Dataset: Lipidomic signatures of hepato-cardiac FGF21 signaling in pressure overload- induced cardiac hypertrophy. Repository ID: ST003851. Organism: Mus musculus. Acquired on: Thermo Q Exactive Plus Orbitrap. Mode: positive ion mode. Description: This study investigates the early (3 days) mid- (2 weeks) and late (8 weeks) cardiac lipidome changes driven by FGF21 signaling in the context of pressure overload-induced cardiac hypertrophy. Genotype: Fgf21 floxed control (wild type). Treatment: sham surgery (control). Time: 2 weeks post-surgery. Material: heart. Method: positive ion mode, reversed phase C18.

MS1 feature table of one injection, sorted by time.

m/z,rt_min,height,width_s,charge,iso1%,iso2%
560.3782,1.23,1.1e6,7,1,32,-
486.3427,1.23,3.5e5,7,-,-,-
746.5612,1.23,1.6e5,7,-,-,-
572.3704,1.23,1.3e5,9,-,-,-
514.3743,1.23,1.1e5,13,-,-,-
330.3361,1.23,1.0e5,10,-,-,-
556.4406,1.26,1.5e6,6,1,33,-
580.3600,1.26,1.2e6,8,1,27,-
516.3312,1.26,6.9e5,7,-,-,-
580.2909,1.26,3.7e5,7,-,-,-
696.4437,1.26,3.5e5,6,-,-,-
184.0730,1.26,3.5e5,7,-,-,-
564.3134,1.26,3.5e5,7,-,-,-
442.3154,1.26,3.3e5,9,-,-,-
702.5348,1.26,2.1e5,7,-,-,-
599.2609,1.26,1.8e5,9,-,-,-
516.3887,1.26,1.7e5,9,-,-,-
153.0908,1.26,9.7e4,30,-,-,-
159.1490,1.26,9.3e4,84,-,-,-
302.3044,1.30,1.1e6,7,-,-,-
516.3521,1.30,7.9e5,7,-,-,-
616.0490,1.30,4.0e5,5,3,108,-
658.5093,1.30,2.4e5,9,1,52,-
923.5702,1.30,1.9e5,6,-,-,-
544.3828,1.30,1.9e5,8,-,-,-
594.3756,1.30,1.7e5,9,-,-,-
620.3913,1.30,1.2e5,6,-,-,-
470.3478,1.30,1.0e5,10,-,-,-
468.3890,1.33,1.7e6,4,1,24,-
652.4181,1.33,6.0e5,4,-,-,-
544.3372,1.33,3.9e5,9,1,27,-
398.2897,1.33,2.4e5,7,-,-,-
548.3710,1.33,2.2e5,12,1,26,-
476.2745,1.33,1.6e5,5,-,-,-
632.3915,1.33,1.4e5,5,-,-,-
342.3360,1.34,1.3e6,9,-,-,-
444.3678,1.34,9.2e5,7,1,30,-
372.3466,1.34,6.3e5,5,-,-,-
472.3265,1.34,3.6e5,5,-,-,-
614.4833,1.34,2.8e5,7,1,33,-
